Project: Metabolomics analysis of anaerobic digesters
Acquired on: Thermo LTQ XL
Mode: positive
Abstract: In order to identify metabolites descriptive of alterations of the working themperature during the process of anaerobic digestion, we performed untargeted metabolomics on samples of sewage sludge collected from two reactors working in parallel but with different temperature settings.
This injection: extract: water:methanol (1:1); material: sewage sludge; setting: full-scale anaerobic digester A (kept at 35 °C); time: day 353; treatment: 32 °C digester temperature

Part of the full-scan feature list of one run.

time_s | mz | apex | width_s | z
1207 | 364.091 | 2.0e4 | 138 | -
1207 | 286.106 | 1.4e4 | 45 | -
1207 | 60.043 | 8.0e3 | 16 | -
1208 | 81.044 | 8.6e3 | 11 | -
1209 | 98.975 | 9.8e3 | 13 | -
1210 | 64.015 | 3.2e5 | 6 | -
1210 | 480.280 | 8.4e3 | 16 | -
1211 | 77.071 | 1.5e4 | 33 | -
1211 | 194.641 | 8.3e3 | 16 | -
1212 | 81.988 | 3.3e4 | 40 | -
1212 | 124.095 | 1.7e4 | 5 | -
1213 | 114.091 | 1.4e4 | 10 | -
1213 | 146.095 | 8.1e3 | 13 | -
1214 | 200.027 | 9.2e3 | 5 | -
1215 | 140.001 | 2.2e5 | 22 | -
1215 | 164.106 | 7.1e4 | 5 | -
1215 | 158.986 | 1.2e4 | 6 | -
1216 | 64.015 | 3.9e5 | 14 | -
1216 | 200.019 | 1.2e4 | 15 | -
1216 | 87.091 | 8.3e3 | 7 | -
1216 | 289.113 | 8.0e3 | 15 | -
1217 | 114.892 | 1.1e4 | 59 | -
1217 | 66.149 | 8.2e3 | 13 | -
1218 | 60.057 | 8.7e3 | 23 | -
1219 | 96.921 | 1.2e4 | 33 | -
1219 | 118.086 | 2.9e4 | 22 | -
1219 | 114.091 | 1.7e4 | 25 | -
1219 | 164.097 | 1.3e4 | 39 | -
1220 | 164.116 | 2.9e4 | 16 | -
1223 | 164.106 | 6.5e4 | 13 | -
1223 | 166.113 | 1.4e4 | 13 | -
1224 | 286.107 | 1.7e4 | 23 | -
1225 | 268.099 | 1.3e4 | 10 | -
1225 | 435.253 | 1.0e4 | 10 | -
1227 | 158.985 | 8.6e3 | 12 | -
1228 | 287.117 | 1.1e5 | 134 | -
1228 | 112.896 | 2.1e4 | 22 | -
1228 | 325.073 | 1.5e4 | 15 | -
1229 | 178.125 | 2.6e4 | 63 | -
1229 | 326.068 | 9.1e3 | 18 | -
1229 | 237.979 | 8.1e3 | 10 | -
1230 | 104.992 | 1.3e4 | 19 | -
1230 | 104.107 | 1.1e4 | 22 | -
1230 | 213.934 | 1.1e4 | 31 | -
1231 | 64.015 | 3.7e5 | 7 | -
1231 | 67.029 | 1.1e4 | 6 | -
1231 | 207.159 | 8.1e3 | 22 | -
1232 | 164.107 | 7.9e4 | 7 | -
1232 | 286.120 | 1.7e4 | 48 | -
1232 | 95.060 | 8.7e3 | 5 | -
1235 | 140.001 | 2.4e5 | 19 | 1
1235 | 289.113 | 8.6e3 | 29 | -
1237 | 60.045 | 1.1e4 | 17 | -
1237 | 172.152 | 7.8e3 | 14 | -
1239 | 288.117 | 1.8e4 | 14 | -
1239 | 326.067 | 1.5e4 | 45 | -
1239 | 114.091 | 1.4e4 | 20 | -
1239 | 330.337 | 1.2e4 | 17 | -
1241 | 98.975 | 1.1e4 | 5 | -
1241 | 194.117 | 8.3e3 | 20 | -
1242 | 64.015 | 3.2e5 | 17 | -
1242 | 242.087 | 1.2e4 | 14 | -
1243 | 164.140 | 1.6e4 | 18 | -
1243 | 164.079 | 1.5e4 | 22 | -
1243 | 358.368 | 1.2e4 | 36 | -
1243 | 243.287 | 1.2e4 | 14 | -
1243 | 158.985 | 8.3e3 | 22 | -
1244 | 165.109 | 2.7e5 | 11 | -
1244 | 164.107 | 6.9e4 | 6 | -
1244 | 146.099 | 1.1e4 | 18 | -
1245 | 267.172 | 1.0e4 | 10 | -
1246 | 80.993 | 1.1e4 | 22 | -
1246 | 81.044 | 8.9e3 | 35 | -
1246 | 109.076 | 8.1e3 | 17 | -
1247 | 406.203 | 1.5e4 | 12 | -
1247 | 166.113 | 1.4e4 | 17 | -
1247 | 104.107 | 9.5e3 | 24 | -
1248 | 164.079 | 1.7e4 | 14 | -
1248 | 151.096 | 9.9e3 | 35 | -
1248 | 204.995 | 9.0e3 | 27 | -
1248 | 200.027 | 8.3e3 | 7 | -
1249 | 286.106 | 1.4e4 | 28 | -
1249 | 164.140 | 1.3e4 | 19 | -
1249 | 378.321 | 8.0e3 | 34 | -
1250 | 328.321 | 8.0e3 | 20 | -
1251 | 64.015 | 3.2e5 | 4 | -
1251 | 146.093 | 1.8e4 | 4 | -
1251 | 268.103 | 1.5e4 | 22 | -
1251 | 218.996 | 8.7e3 | 5 | -
1252 | 81.987 | 2.7e4 | 28 | -
1252 | 325.072 | 1.3e4 | 17 | -
1253 | 183.047 | 1.1e4 | 16 | -
1253 | 289.113 | 8.3e3 | 14 | -
1254 | 64.015 | 3.2e5 | 11 | -
1254 | 166.114 | 1.4e4 | 16 | -
1254 | 268.098 | 1.4e4 | 8 | -
1254 | 391.284 | 9.4e3 | 67 | -
1254 | 458.350 | 1.6e4 | 14 | -
1255 | 140.001 | 1.8e5 | 21 | -
1255 | 95.060 | 8.1e3 | 9 | -
1256 | 611.355 | 1.0e4 | 83 | -
1256 | 411.321 | 9.6e3 | 50 | -
1257 | 60.057 | 9.8e3 | 22 | -
1258 | 167.110 | 9.2e3 | 16 | -
1260 | 183.047 | 9.8e3 | 14 | -
1261 | 77.071 | 1.2e4 | 15 | -
1261 | 98.975 | 9.8e3 | 33 | -
1262 | 192.141 | 5.4e4 | 48 | 1
1262 | 164.105 | 2.9e4 | 16 | -
1262 | 150.094 | 1.3e4 | 19 | -
1262 | 204.141 | 1.3e4 | 35 | -
1262 | 240.999 | 8.2e3 | 14 | -
1263 | 81.988 | 2.4e4 | 9 | -
1263 | 419.276 | 1.6e4 | 90 | -
1263 | 164.124 | 8.3e3 | 8 | -
1263 | 172.152 | 8.0e3 | 7 | -
1264 | 194.117 | 8.9e3 | 9 | -
1265 | 81.044 | 9.6e3 | 22 | -
1266 | 117.113 | 2.5e4 | 22 | -
1266 | 112.895 | 2.4e4 | 83 | -
1266 | 96.922 | 1.1e4 | 12 | -
1267 | 114.091 | 1.5e4 | 16 | -
1268 | 325.073 | 2.1e4 | 42 | -
1268 | 60.057 | 8.1e3 | 9 | -
1269 | 120.966 | 3.4e4 | 54 | -
1269 | 163.968 | 1.3e4 | 77 | -
1269 | 243.287 | 1.2e4 | 12 | -
1269 | 267.172 | 1.0e4 | 12 | -
1269 | 139.990 | 8.6e3 | 8 | -
1269 | 218.996 | 7.8e3 | 9 | -
1270 | 268.103 | 1.2e4 | 30 | -
1271 | 164.106 | 5.2e4 | 10 | -
1271 | 146.093 | 4.1e4 | 7 | -
1271 | 268.097 | 3.6e4 | 4 | -
1271 | 286.119 | 3.1e4 | 7 | -
1271 | 326.067 | 2.0e4 | 5 | -
1271 | 124.086 | 1.3e4 | 15 | -
1271 | 77.071 | 1.2e4 | 6 | -
1271 | 222.163 | 1.1e4 | 14 | -
1271 | 66.149 | 1.1e4 | 49 | -
1271 | 194.644 | 7.9e3 | 57 | -
1272 | 164.107 | 8.9e4 | 10 | -
1272 | 286.107 | 2.0e4 | 15 | -
1272 | 568.331 | 8.1e3 | 9 | -
1273 | 182.031 | 1.3e4 | 33 | -
1273 | 411.321 | 8.2e3 | 12 | -
1275 | 64.015 | 3.1e5 | 10 | -
1275 | 165.109 | 2.9e5 | 13 | -
1275 | 288.117 | 1.7e4 | 8 | -
1275 | 150.094 | 1.2e4 | 18 | -
1279 | 96.922 | 9.6e3 | 6 | -
1279 | 77.071 | 8.7e3 | 10 | -
1280 | 60.057 | 9.2e3 | 5 | -
1281 | 165.109 | 2.9e5 | 5 | 1
1281 | 158.996 | 3.6e4 | 30 | -
1281 | 286.107 | 1.7e4 | 6 | -
1281 | 146.094 | 1.7e4 | 21 | -
1281 | 164.124 | 9.6e3 | 15 | -
1281 | 79.990 | 9.2e3 | 14 | -
1283 | 64.015 | 2.8e5 | 7 | -
1283 | 83.060 | 1.3e4 | 20 | -
1283 | 95.060 | 1.0e4 | 8 | -
1284 | 138.938 | 9.8e3 | 14 | -
1284 | 166.116 | 8.7e3 | 26 | -
1285 | 256.973 | 1.1e4 | 15 | -
1285 | 378.321 | 1.0e4 | 26 | -
1285 | 141.005 | 9.1e3 | 11 | -
1285 | 281.189 | 7.7e3 | 14 | -
1286 | 164.103 | 2.9e4 | 7 | -
1287 | 124.095 | 2.2e4 | 17 | -
1287 | 150.094 | 1.1e4 | 18 | -
1287 | 77.004 | 9.5e3 | 17 | -
1288 | 165.109 | 3.0e5 | 9 | -
1288 | 287.117 | 1.1e5 | 127 | -
1288 | 326.067 | 1.3e4 | 28 | -
1289 | 195.122 | 8.5e3 | 16 | -
1289 | 81.044 | 8.1e3 | 29 | -
1290 | 81.987 | 2.9e4 | 21 | -
1290 | 167.110 | 9.4e3 | 43 | -
1292 | 80.993 | 9.0e3 | 27 | -
1294 | 164.107 | 9.1e4 | 6 | -
1294 | 101.071 | 8.2e4 | 27 | -
1294 | 286.120 | 1.9e4 | 11 | -
1294 | 256.964 | 1.4e4 | 25 | -
1294 | 155.154 | 8.4e3 | 6 | -
1295 | 146.093 | 1.7e4 | 19 | -
1295 | 358.367 | 1.4e4 | 6 | -
1295 | 60.057 | 9.7e3 | 20 | -
1295 | 114.892 | 8.6e3 | 8 | -
1295 | 354.942 | 7.9e3 | 10 | -
1295 | 269.100 | 7.8e3 | 6 | -
1296 | 268.103 | 1.4e4 | 4 | -
1296 | 66.149 | 9.8e3 | 44 | -
1296 | 503.376 | 9.7e3 | 30 | -
1297 | 165.109 | 3.3e5 | 9 | -
1297 | 64.015 | 2.9e5 | 7 | -
1297 | 74.096 | 9.7e4 | 66 | -
1297 | 77.071 | 1.2e4 | 29 | -
1298 | 382.028 | 1.2e4 | 15 | -
1300 | 59.059 | 1.9e4 | 4 | -
